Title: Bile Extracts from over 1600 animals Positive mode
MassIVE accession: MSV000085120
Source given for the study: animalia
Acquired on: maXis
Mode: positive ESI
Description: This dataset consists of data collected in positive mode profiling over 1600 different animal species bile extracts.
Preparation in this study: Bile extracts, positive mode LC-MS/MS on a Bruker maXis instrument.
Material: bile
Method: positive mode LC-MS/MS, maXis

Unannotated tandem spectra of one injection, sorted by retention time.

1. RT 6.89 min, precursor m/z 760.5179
148.0010 999
337.2386 118
355.2531 76
357.2423 95
395.2410 135
480.2793 103
484.2464 76
502.2615 353
520.2530 201
554.3107 88

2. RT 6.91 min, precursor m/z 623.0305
165.0878 196
393.9727 184
415.9738 167
455.9881 229
475.9934 214
477.9882 417
540.0053 999
540.9992 152
558.0145 253
623.0286 945

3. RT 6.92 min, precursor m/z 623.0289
393.9687 318
413.9761 228
415.9759 171
455.9893 179
475.9919 246
477.9893 377
540.0065 999
541.0063 179
558.0165 254
623.0322 842

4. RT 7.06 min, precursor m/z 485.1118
184.0735 83
223.0631 112
225.0469 179
226.0375 72
227.0367 141
299.0615 62
301.0515 124
375.1713 138
450.3489 91
485.1075 999

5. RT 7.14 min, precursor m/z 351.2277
97.0880 72
124.9963 144
184.0743 999
208.2079 86
221.1119 157
229.0779 81
264.2138 70
264.2683 395
265.2754 95
349.2156 71

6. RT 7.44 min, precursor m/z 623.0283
331.9508 183
393.9692 209
413.9785 117
415.9715 204
455.9851 177
475.9950 262
477.9871 360
540.0068 999
558.0173 329
623.0314 888

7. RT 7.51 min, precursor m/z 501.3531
119.0780 15
149.1274 19
159.1093 16
184.0080 20
199.1368 19
241.1028 14
380.2383 16
484.3484 19
499.3388 17
501.3567 999

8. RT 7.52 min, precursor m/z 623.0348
393.9712 290
413.9785 194
415.9737 127
455.9916 242
475.9900 224
477.9884 390
540.0079 959
541.0104 144
558.0154 400
623.0309 999

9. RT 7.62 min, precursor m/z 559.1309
223.0619 94
225.0458 87
227.0383 67
285.0100 56
299.0604 62
300.0605 87
301.0578 112
302.0583 53
357.0704 118
559.1296 999

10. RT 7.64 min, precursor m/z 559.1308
223.0680 71
225.0410 125
225.0588 105
226.0479 70
227.0408 66
287.0103 63
299.0636 69
301.0579 135
357.0602 95
559.1280 999

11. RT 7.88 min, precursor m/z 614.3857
126.0528 296
127.0351 118
138.0540 238
144.0642 306
186.0718 211
204.0880 641
252.2640 118
264.2646 999
265.2664 172
520.5103 388

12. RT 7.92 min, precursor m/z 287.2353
105.0693 999
117.0699 407
119.0811 243
129.0687 276
131.0829 696
143.0848 358
145.0972 297
171.1104 215
185.1288 219
203.1815 227

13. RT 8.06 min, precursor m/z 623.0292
252.2632 254
331.9519 155
393.9689 257
413.9731 187
455.9804 231
475.9880 228
477.9860 521
540.0096 935
558.0182 340
623.0323 999

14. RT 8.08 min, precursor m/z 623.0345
252.2684 140
331.9385 122
393.9729 206
413.9754 188
455.9887 210
475.9920 240
477.9904 475
540.0063 999
558.0172 349
623.0309 733

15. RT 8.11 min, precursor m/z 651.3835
104.9867 60
132.9876 135
162.9980 43
205.0016 55
220.9969 50
222.9889 55
223.0163 162
264.2654 42
475.3473 48
651.3836 999

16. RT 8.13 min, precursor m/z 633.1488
199.0221 34
223.0615 29
225.0447 43
285.0067 36
301.0567 53
355.0652 28
356.0682 29
357.0675 48
361.0244 27
633.1489 999

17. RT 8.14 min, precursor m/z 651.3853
132.9851 134
205.0084 106
220.9825 83
223.0151 175
262.2617 47
264.2688 52
329.2337 76
547.2933 50
648.4008 54
651.3872 999

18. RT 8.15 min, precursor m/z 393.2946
110.0980 47
148.9974 123
149.0234 999
150.0246 146
167.0332 56
281.1824 96
293.1822 60
299.0406 45
391.3395 50
393.2895 680

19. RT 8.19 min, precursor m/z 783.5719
184.0701 86
290.2845 140
301.1380 172
302.1552 54
308.2921 97
393.2975 807
394.2966 182
413.2628 999
414.2686 321
540.4835 50

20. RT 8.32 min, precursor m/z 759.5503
148.0033 97
184.0723 159
301.1439 118
302.1380 39
360.3201 39
369.2804 35
413.1685 43
413.2631 999
414.2673 208
415.2702 48

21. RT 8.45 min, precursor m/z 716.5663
184.0718 451
252.2679 171
264.2668 999
265.2690 149
282.2803 105
518.4915 139
519.4891 40
520.5043 41
536.5087 85
698.5502 34

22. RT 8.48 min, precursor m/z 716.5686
184.0721 961
252.2697 236
253.2676 87
264.2664 999
265.2714 272
282.2799 130
328.3145 93
506.4888 84
518.4882 143
519.5008 74

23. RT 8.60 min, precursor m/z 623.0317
252.2693 155
393.9723 208
413.9781 280
415.9705 200
455.9869 165
475.9848 136
477.9873 398
540.0076 999
541.0065 134
558.0167 401

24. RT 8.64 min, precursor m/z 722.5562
184.0711 678
185.0780 38
200.9578 35
216.9181 68
226.9434 27
540.4799 89
541.4691 32
542.4846 37
664.4739 62
722.5568 999

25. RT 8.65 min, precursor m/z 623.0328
331.9560 137
353.9539 131
393.9668 326
415.9784 143
455.9911 189
475.9990 121
477.9824 239
540.0032 999
558.0167 199
623.0330 926

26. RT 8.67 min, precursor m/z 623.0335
393.9699 251
413.9760 167
415.9787 160
455.9910 338
475.9872 270
477.9979 314
540.0040 939
541.0005 281
558.0174 397
623.0315 999

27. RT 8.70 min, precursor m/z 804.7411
158.9673 71
184.0733 486
200.9483 79
226.9444 86
245.1547 87
471.3514 55
485.3487 64
602.3015 56
802.7264 118
804.7348 999

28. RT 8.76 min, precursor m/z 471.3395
187.0864 88
200.9558 68
245.1491 999
246.1511 183
271.1601 146
329.1612 63
441.3335 122
453.3864 92
469.3299 273
471.3430 65

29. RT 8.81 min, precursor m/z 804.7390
135.0024 60
184.0763 240
216.9212 60
226.9484 82
245.1476 66
469.3546 95
471.3397 63
802.6868 115
802.7241 102
804.7362 999

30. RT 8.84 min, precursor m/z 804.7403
184.0732 354
200.9490 44
226.9453 60
469.3420 40
603.3073 47
736.5802 40
801.5906 45
802.6785 50
802.7207 86
804.7430 999

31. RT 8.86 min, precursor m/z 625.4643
216.9193 65
226.9446 73
240.2677 149
393.9770 65
455.9851 59
540.0084 193
541.0129 57
622.0335 999
623.0316 262
625.4680 473

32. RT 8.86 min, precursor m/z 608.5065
126.0556 66
180.1418 53
184.0738 80
194.1548 212
200.9528 343
222.1473 999
223.1438 204
245.1490 211
313.1690 66
471.3452 74

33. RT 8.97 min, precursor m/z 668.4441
135.0029 73
226.9509 110
264.2598 79
532.2481 66
532.4708 999
533.4739 318
602.2737 75
602.3243 103
603.3121 64
665.5619 91

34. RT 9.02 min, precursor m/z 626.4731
226.9519 52
240.2693 183
311.2945 78
340.3577 78
558.4841 999
559.4039 62
559.4897 386
623.0270 132
624.0157 82
624.6189 65

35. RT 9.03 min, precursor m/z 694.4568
184.0732 58
216.9173 72
226.9491 152
264.2732 91
558.3753 98
558.4859 999
559.4914 381
560.4961 130
638.4518 75
692.5779 93

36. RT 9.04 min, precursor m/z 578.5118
177.1331 58
184.8877 84
264.2644 58
282.2850 78
511.3961 70
544.2861 111
575.4331 105
576.4534 166
576.4987 273
578.5061 999

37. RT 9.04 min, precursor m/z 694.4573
158.9673 159
184.0724 153
200.9547 71
216.9235 140
226.9529 220
558.3925 130
558.4880 999
559.4866 266
560.4765 69
692.5648 112

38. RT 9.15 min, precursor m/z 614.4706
225.1996 48
546.3566 53
546.4796 999
547.4751 315
548.4952 76
611.4758 45
612.4734 33
612.5637 59

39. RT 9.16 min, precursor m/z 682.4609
250.2475 89
294.2359 83
412.3976 72
439.4222 74
546.3846 108
546.4874 999
547.4048 87
547.4863 355
548.4567 114
636.6407 83

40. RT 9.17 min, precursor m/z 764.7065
109.1010 58
158.9650 66
184.0791 58
213.0612 54
365.1960 62
393.1116 52
395.2674 58
762.6735 60
762.7545 99
764.7055 999

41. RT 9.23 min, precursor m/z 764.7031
149.1302 61
161.1266 85
173.1283 44
217.1875 46
255.1629 60
303.2163 51
376.2904 44
762.5557 46
762.6910 89
764.7104 999

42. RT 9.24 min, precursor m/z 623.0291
393.9739 262
415.9616 218
455.9903 276
475.9955 277
477.9854 605
540.0094 999
558.0231 531
619.5320 184
620.5342 220
623.0300 876

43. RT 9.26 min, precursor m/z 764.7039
117.0863 36
181.0911 35
184.8931 38
226.9519 62
250.1491 29
761.6024 28
762.5477 33
762.6291 50
762.6978 93
764.6976 999

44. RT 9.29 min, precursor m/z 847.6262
223.0643 238
285.0103 266
299.0584 525
355.0699 999
356.0694 236
359.0269 379
360.0305 173
371.0963 327
373.0756 181
429.0851 231

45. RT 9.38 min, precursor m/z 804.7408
109.0963 19
226.9466 17
305.1466 17
395.2834 16
491.3861 17
560.4865 19
801.5760 25
802.5665 26
802.7023 79
804.7415 999

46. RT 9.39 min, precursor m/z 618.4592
393.9680 166
475.9760 102
539.9969 350
558.0104 110
560.4971 999
561.5029 296
615.4567 105
615.5065 251
616.2961 88
616.5054 195

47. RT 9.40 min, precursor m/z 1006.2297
216.9214 66
226.9581 67
301.0589 76
355.0635 73
356.0826 70
560.4945 115
561.4999 208
562.5219 80
569.3862 124
1006.2280 999

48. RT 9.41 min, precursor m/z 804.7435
135.0014 28
184.0659 22
349.2178 19
560.5177 26
561.5157 21
800.6891 18
801.6548 22
802.6235 37
802.7150 65
804.7390 999

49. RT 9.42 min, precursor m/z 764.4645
158.9643 748
183.9991 80
226.9509 999
317.2469 55
560.3711 49
560.4984 468
561.5016 241
698.6286 42
761.5844 40
762.6972 54

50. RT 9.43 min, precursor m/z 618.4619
455.9858 215
477.9889 280
540.0005 435
558.0089 250
560.5059 999
561.5003 381
562.5115 157
615.4651 151
615.5178 230
616.4736 158

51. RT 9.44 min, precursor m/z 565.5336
250.2490 83
251.2538 36
262.2499 999
263.2543 243
264.2646 49
280.2629 154
281.2646 32
562.4995 42

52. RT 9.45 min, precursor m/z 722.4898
560.5101 33
586.5178 999
587.4153 57
587.4901 268
587.5206 296
588.5163 80
675.4929 31
719.5175 39
720.4740 38

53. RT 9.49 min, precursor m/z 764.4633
158.9640 848
226.9492 999
560.4326 84
560.4946 355
561.4618 86
561.4970 122
698.6426 47
760.6422 53
762.5126 50
762.6763 81

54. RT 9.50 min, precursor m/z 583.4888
164.9144 93
214.0642 65
226.9497 116
264.2587 122
265.2388 199
282.2623 139
566.5433 129
581.2794 77
581.4715 87
583.4927 999

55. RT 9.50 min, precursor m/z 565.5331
158.9649 75
226.9525 84
250.2515 140
262.2511 999
263.2557 169
264.2624 131
280.2601 192
281.2665 66
562.4976 64
563.5062 35

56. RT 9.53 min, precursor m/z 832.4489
135.0020 60
158.9632 596
159.9510 37
184.8919 99
226.9508 999
227.9612 83
294.9359 53
560.5007 213
698.6482 59
830.6846 38

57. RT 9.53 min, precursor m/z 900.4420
135.0052 42
158.9287 48
158.9608 503
164.9211 41
226.9504 999
227.9580 60
294.9236 130
362.9163 45
560.5021 116
561.5040 73

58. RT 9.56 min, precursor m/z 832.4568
158.9195 42
158.9599 456
226.9514 999
294.9401 58
560.4870 169
561.5007 92
562.5111 49
762.5743 31
829.6172 34
830.7706 35

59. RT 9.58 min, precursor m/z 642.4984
200.9552 74
574.3387 40
574.5154 999
575.4127 78
575.5118 338
576.5269 114
585.4095 41
586.5218 44
639.5197 56
640.5341 84

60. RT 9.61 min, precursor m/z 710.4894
574.5132 999
575.5199 352
576.4628 38
576.5184 111

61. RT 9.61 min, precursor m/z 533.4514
208.1999 130
236.2408 140
238.2538 165
250.1873 92
250.2485 999
251.2528 216
264.2685 249
268.2592 95
282.2823 125
533.4571 477

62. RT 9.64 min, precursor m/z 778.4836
158.9634 999
159.9625 112
226.9496 965
227.9482 60
448.3824 61
574.4104 66
574.5191 544
575.5204 180
774.6320 69
775.5666 62

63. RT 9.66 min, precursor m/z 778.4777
158.9616 999
200.9507 137
216.9166 74
226.9494 540
336.9020 66
574.5122 659
575.4902 97
575.5299 176
776.6949 109
776.7497 109

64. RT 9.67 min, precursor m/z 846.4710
158.9617 327
216.9133 44
226.9513 999
294.9262 60
294.9494 43
574.4624 38
574.5145 293
575.5310 38
817.6046 57
842.7599 54

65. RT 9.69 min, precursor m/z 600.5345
158.9495 70
158.9655 83
200.9510 104
226.9532 169
270.9498 39
317.0076 33
533.4601 63
598.5958 54
600.5310 999

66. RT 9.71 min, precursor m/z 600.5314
135.0015 43
142.9220 33
158.9646 110
159.9698 34
190.9230 34
200.9553 98
226.9524 117
387.2715 31
597.5391 39
600.5265 999

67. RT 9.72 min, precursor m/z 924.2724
223.0650 196
226.9528 375
299.0666 410
355.0679 999
356.0612 239
357.0670 166
359.0292 333
371.1037 389
373.0825 207
429.0930 318

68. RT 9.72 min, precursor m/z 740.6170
200.9408 64
354.2672 65
601.5406 115
602.3115 100
602.5273 80
636.6329 66
672.6252 999
673.6251 333
674.6469 91
738.6625 77

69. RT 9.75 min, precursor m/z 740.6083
200.9471 127
226.9564 92
474.4113 177
601.5369 230
602.3187 89
606.4553 134
672.6205 999
673.6263 522
674.6149 89
738.6050 91

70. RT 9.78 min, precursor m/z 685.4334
685.4330 999

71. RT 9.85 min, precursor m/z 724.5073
588.5330 500
589.5326 237
590.5381 36
685.4345 999
686.4362 338
687.4397 47

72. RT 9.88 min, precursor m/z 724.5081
588.5296 999
589.5326 395
590.5253 73
685.4323 775
686.4418 280
687.4418 49

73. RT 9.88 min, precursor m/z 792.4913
158.9622 999
197.0778 131
226.9509 541
227.9357 40
588.3492 38
588.4883 198
588.5311 628
589.5311 198
590.5181 38
790.6896 39

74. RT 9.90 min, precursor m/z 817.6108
119.0838 42
153.1355 213
243.0496 42
588.5294 55
685.4199 48
749.4693 44
814.6418 37
814.7084 44
814.7665 38
817.6094 999

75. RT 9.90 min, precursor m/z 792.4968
130.1576 97
158.9647 999
196.0643 74
197.0892 142
226.9178 111
226.9513 868
227.9483 74
588.5328 682
589.5316 271
663.4056 74

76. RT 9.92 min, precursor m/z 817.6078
153.1411 69
157.1231 34
197.0822 64
216.0268 35
588.5244 69
589.5411 43
617.5698 35
638.6105 38
815.5546 57
817.6049 999

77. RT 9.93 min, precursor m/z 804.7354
588.5089 54
672.6025 31
672.6403 38
716.6453 31
771.5015 29
801.6388 31
802.7119 99
804.7340 999

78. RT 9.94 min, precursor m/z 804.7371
420.4015 34
588.5547 37
801.5741 76
801.6960 38
801.7303 39
802.5651 49
802.6550 48
802.7117 94
804.7296 999

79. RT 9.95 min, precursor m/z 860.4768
158.9621 384
198.1245 38
226.9496 999
227.9510 51
294.9435 52
588.5322 211
589.5054 49
590.5333 51

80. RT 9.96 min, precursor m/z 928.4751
158.9629 422
226.9485 999
294.9321 115
588.5293 101
589.5107 40

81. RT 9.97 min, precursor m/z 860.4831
158.9619 526
198.1248 32
226.9491 999
294.9397 79
588.4948 91
588.5375 155
589.5317 74

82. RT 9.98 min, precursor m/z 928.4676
158.9627 399
226.9486 999
294.9217 40
362.9287 62
588.4944 51
588.5355 139
589.5405 57

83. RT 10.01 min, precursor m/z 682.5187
319.2079 164
495.2544 194
542.3837 156
551.2768 233
551.3184 271
614.3834 157
614.5337 999
615.5203 192
615.5662 205
680.6418 167

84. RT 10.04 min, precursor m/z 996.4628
158.9644 152
226.8326 30
226.9514 999
227.9579 37
228.9582 46
294.9365 129
362.9257 92
430.9120 43
994.7117 63

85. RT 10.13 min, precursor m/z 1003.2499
158.9632 79
226.9487 167
299.0602 152
355.0703 272
356.0691 145
357.0735 93
359.0188 127
360.0244 77
371.0979 120
1003.2432 999

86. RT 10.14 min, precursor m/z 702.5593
158.9618 251
226.9520 575
227.9484 81
362.9192 135
634.4597 88
634.5726 999
635.4689 88
635.5820 485
636.3769 85
699.6047 86

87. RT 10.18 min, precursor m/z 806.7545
158.9651 709
226.9543 681
264.2645 201
602.4268 84
602.5522 348
603.5238 162
672.6360 112
803.5934 82
804.7399 999
806.7495 773

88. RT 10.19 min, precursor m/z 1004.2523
158.9630 123
216.9243 96
226.9484 258
294.9425 95
355.0637 183
357.0654 261
358.0637 84
359.0318 96
373.1064 83
1004.2455 999

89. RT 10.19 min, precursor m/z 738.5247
226.9497 76
322.2345 225
354.2580 81
354.3170 54
354.3435 92
588.5397 36
602.5510 999
603.5521 381
604.5560 54
672.6213 58

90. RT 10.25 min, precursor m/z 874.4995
158.9612 395
226.9504 999
227.9511 51
294.9363 79
602.5498 176
603.5116 50
603.5671 59
806.6411 54
871.6960 37
872.7362 32

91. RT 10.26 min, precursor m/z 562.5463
158.9648 97
226.9422 73
252.2651 133
264.2143 131
264.2671 999
282.2771 338
298.3015 106
559.5181 233
560.4761 67
560.5068 86

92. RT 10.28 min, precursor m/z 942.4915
158.9333 38
158.9637 358
226.9521 999
270.9824 74
294.9385 79
362.9141 32
396.9340 32
430.9015 38
439.0116 41
602.5531 133

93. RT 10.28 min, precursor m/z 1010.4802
158.9653 437
226.9143 88
226.9508 999
243.9386 79
294.9416 115
362.9259 194
430.9028 125
588.5083 56
602.5301 66
602.5676 61

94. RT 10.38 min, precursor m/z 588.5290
134.9876 57
150.9340 51
206.1880 150
260.0623 56
260.9439 54
318.9966 64
588.5357 999

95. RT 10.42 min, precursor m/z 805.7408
158.9615 402
226.9501 651
227.9550 95
270.9739 121
602.5463 205
672.6146 84
802.6997 79
802.7433 80
803.6387 143
805.7419 999

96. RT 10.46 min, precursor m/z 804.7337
134.9999 117
158.9642 281
200.9520 119
226.9504 857
362.9207 109
392.8839 105
602.5591 88
672.5441 80
800.7545 78
804.7317 999

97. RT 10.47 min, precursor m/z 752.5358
216.9230 93
226.9509 62
616.4717 120
616.5636 999
617.4421 48
617.5633 468
618.2845 51
618.5692 87
686.6086 135
750.6267 72

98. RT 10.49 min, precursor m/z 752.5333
200.9451 43
216.9229 61
226.9473 133
616.3929 80
616.5602 999
617.5661 463
618.5604 131
686.5988 73
687.6090 61
750.6182 41

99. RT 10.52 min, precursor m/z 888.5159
158.9635 274
216.9167 42
226.9491 999
227.9571 45
228.9580 35
294.9359 108
616.5583 112
617.5628 59

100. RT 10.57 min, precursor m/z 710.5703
200.9539 59
207.0764 36
337.1957 36
446.3010 35
572.9934 34
642.5762 999
643.5806 571
644.5762 106
645.5919 46
708.6378 52

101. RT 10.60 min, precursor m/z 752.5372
616.5652 999
617.5654 384
618.5674 60
686.6402 155
709.3862 379
710.3763 154
711.2800 41
711.3799 147
712.3898 61
750.4037 46

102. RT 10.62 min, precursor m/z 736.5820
158.9653 82
226.9460 90
322.2386 40
354.2392 43
602.5399 76
668.4764 99
668.5949 999
669.5977 623
670.5942 107
671.5864 57

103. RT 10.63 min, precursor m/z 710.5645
176.0682 75
270.9880 44
324.2374 51
345.2401 71
371.1649 41
642.4583 60
642.5770 999
643.5791 323
644.5715 121
708.7368 47

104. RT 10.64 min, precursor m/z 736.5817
226.9501 57
322.2263 45
668.4706 54
668.5944 999
669.5980 381
670.5968 109

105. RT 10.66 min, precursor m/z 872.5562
158.9615 917
226.9479 999
668.5963 378
669.5299 49
669.5952 185
670.5907 71
868.6160 71
868.6924 135
869.6877 261
870.6400 78

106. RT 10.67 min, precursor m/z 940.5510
158.9639 400
226.9507 999
227.9366 47
294.9368 126
668.5917 193
669.6055 113
868.6470 59
869.7059 76
870.7001 49

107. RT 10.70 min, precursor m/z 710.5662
200.9436 53
226.9503 93
324.1806 54
324.2548 115
325.2548 49
642.5739 999
643.4370 49
643.5783 482
644.5947 110
708.6927 54

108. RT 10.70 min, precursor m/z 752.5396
616.5572 999
617.4657 97
617.5637 327
686.6378 862
687.6401 407
688.6451 107
709.3337 94
709.3871 283
710.3945 193
711.3708 93

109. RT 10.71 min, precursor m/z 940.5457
158.9620 401
226.9499 999
294.9292 60
362.9186 49
668.5796 145
668.6147 176
669.5983 126
868.6863 108
869.6575 96
869.6963 84

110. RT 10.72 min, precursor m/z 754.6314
616.4612 70
616.5627 658
617.5503 243
618.5292 108
686.6360 999
687.6369 707
688.6061 97
688.6453 114
711.3166 74
711.3617 105

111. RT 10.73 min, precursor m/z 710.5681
226.9505 95
324.2552 211
325.2553 120
336.9249 72
642.4847 188
642.5775 999
643.4935 108
643.5825 387
644.5922 211
708.6631 68

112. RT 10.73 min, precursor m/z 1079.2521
158.9627 248
216.9257 147
226.9491 899
355.0649 197
361.0289 126
362.0224 179
362.9228 274
372.1035 126
1077.2595 999
1079.2456 911

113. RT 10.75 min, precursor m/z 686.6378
158.9616 36
317.2065 148
318.1885 37
616.4124 29
616.5158 145
616.5617 394
617.5612 207
618.5692 30
683.6237 54
686.6401 999

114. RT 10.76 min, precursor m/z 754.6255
226.9587 95
616.5477 329
616.5617 374
617.5630 333
686.6367 999
687.6412 513
688.5768 90
688.6349 219
710.3906 79
752.6884 77

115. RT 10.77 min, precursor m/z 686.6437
158.9649 94
226.9478 144
317.1629 144
317.2103 454
616.5551 999
617.5607 572
618.5570 224
619.5233 101
683.6223 139
684.5956 123

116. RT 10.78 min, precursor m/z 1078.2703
158.9642 165
226.9494 687
355.0623 355
356.0711 211
357.0576 240
362.9174 253
371.0964 292
373.0899 191
429.0762 277
1078.2626 999

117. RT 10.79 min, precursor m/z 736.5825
158.9562 138
175.0665 94
226.9503 575
322.2342 161
354.2757 94
668.4714 120
668.5201 148
668.5959 999
669.5941 617
670.6023 261

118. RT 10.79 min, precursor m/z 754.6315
226.9542 168
368.3527 155
616.5585 615
617.5718 311
686.5419 289
686.6406 999
687.6404 568
688.6207 408
689.6241 287
752.8051 132
